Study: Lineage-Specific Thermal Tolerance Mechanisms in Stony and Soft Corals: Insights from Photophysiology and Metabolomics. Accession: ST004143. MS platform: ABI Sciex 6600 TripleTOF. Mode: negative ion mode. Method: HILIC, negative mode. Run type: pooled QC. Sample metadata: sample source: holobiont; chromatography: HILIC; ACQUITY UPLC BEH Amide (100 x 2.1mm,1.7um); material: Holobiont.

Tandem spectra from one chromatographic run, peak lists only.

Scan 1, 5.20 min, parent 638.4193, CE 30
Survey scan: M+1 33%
638.431 = 100, 638.411 = 71, 638.355 = 22, 638.328 = 15, 638.458 = 5

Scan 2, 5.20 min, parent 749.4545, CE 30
749.452 = 100, 749.412 = 16, 749.340 = 6

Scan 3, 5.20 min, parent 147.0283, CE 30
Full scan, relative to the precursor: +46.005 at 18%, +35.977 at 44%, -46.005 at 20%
61.988 = 100

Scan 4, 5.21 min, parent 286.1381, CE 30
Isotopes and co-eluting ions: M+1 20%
171.110 = 100, 199.113 = 48

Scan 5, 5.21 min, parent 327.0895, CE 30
72.999 = 100, 72.989 = 40

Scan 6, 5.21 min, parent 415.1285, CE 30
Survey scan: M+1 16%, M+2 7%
197.087 = 100, 113.020 = 22, 237.083 = 15, 371.154 = 14, 221.045 = 13, 126.027 = 12, 241.080 = 11, 182.059 = 9, 197.029 = 6, 57.047 = 4, 223.067 = 2

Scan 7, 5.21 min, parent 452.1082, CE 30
94.029 = 100, 127.055 = 27, 293.164 = 10

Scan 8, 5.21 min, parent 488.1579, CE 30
134.048 = 100, 444.223 = 22, 428.137 = 4, 428.189 = 4

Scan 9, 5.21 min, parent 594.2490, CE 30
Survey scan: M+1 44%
594.249 = 100, 550.233 = 9

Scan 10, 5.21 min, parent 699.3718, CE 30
699.365 = 100, 699.428 = 38, 699.405 = 15

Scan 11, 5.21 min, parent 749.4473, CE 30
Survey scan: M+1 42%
749.456 = 100, 747.027 = 10

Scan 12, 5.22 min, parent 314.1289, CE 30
60.022 = 100, 59.014 = 69, 71.014 = 67, 89.022 = 19

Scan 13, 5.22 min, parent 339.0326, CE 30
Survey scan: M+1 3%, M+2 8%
249.993 = 100, 74.006 = 18, 71.013 = 18

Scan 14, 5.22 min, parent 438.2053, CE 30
157.098 = 100

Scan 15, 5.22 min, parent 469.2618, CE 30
469.265 = 100, 171.075 = 69

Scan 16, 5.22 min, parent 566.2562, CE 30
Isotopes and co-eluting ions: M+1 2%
534.205 = 100, 534.233 = 80, 566.257 = 49, 534.248 = 40, 516.219 = 16, 327.131 = 13

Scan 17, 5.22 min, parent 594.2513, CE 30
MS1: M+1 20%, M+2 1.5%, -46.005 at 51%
594.248 = 100, 594.284 = 7

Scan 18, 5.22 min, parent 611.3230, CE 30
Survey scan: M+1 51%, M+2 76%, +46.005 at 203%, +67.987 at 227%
611.285 = 100, 611.340 = 59, 611.303 = 24

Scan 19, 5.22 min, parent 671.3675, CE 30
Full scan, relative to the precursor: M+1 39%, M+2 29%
627.339 = 100, 627.380 = 33, 627.315 = 17

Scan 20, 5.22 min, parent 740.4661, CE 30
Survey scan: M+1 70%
740.466 = 100, 740.355 = 33, 740.416 = 33, 740.395 = 13

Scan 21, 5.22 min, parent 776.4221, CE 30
776.408 = 100, 776.445 = 80

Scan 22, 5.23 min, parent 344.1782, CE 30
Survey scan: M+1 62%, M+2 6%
309.143 = 100, 100.973 = 32, 265.159 = 15

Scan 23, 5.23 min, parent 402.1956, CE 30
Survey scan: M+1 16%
372.187 = 100, 358.179 = 70, 402.200 = 45, 144.078 = 38, 61.989 = 29, 186.125 = 25, 187.114 = 20, 145.061 = 13, 148.037 = 9, 358.153 = 7, 169.097 = 5

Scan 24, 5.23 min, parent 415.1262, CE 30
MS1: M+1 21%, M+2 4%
197.087 = 100, 237.082 = 67, 223.076 = 41, 139.028 = 30, 113.016 = 25, 241.073 = 25, 221.047 = 18, 314.967 = 14, 126.022 = 13, 112.014 = 13, 57.048 = 12, 182.061 = 11, 61.987 = 9, 97.037 = 4

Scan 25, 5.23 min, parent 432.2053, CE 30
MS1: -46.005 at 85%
388.184 = 100, 358.174 = 72, 402.208 = 51

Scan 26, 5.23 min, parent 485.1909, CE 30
231.098 = 100, 315.042 = 20, 159.106 = 18

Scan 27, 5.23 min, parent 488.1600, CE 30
134.048 = 100, 444.231 = 15, 428.182 = 7, 458.239 = 5, 458.209 = 2

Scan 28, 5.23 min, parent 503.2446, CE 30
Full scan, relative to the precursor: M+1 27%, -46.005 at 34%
473.225 = 100, 134.045 = 96, 503.238 = 21, 459.237 = 20, 429.195 = 19

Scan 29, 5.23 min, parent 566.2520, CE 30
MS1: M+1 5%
534.247 = 100, 534.225 = 83, 359.136 = 27, 522.216 = 20, 566.257 = 14, 516.216 = 13

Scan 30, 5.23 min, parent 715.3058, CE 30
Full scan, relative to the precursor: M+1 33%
715.317 = 100, 715.375 = 24, 715.395 = 20, 715.266 = 4
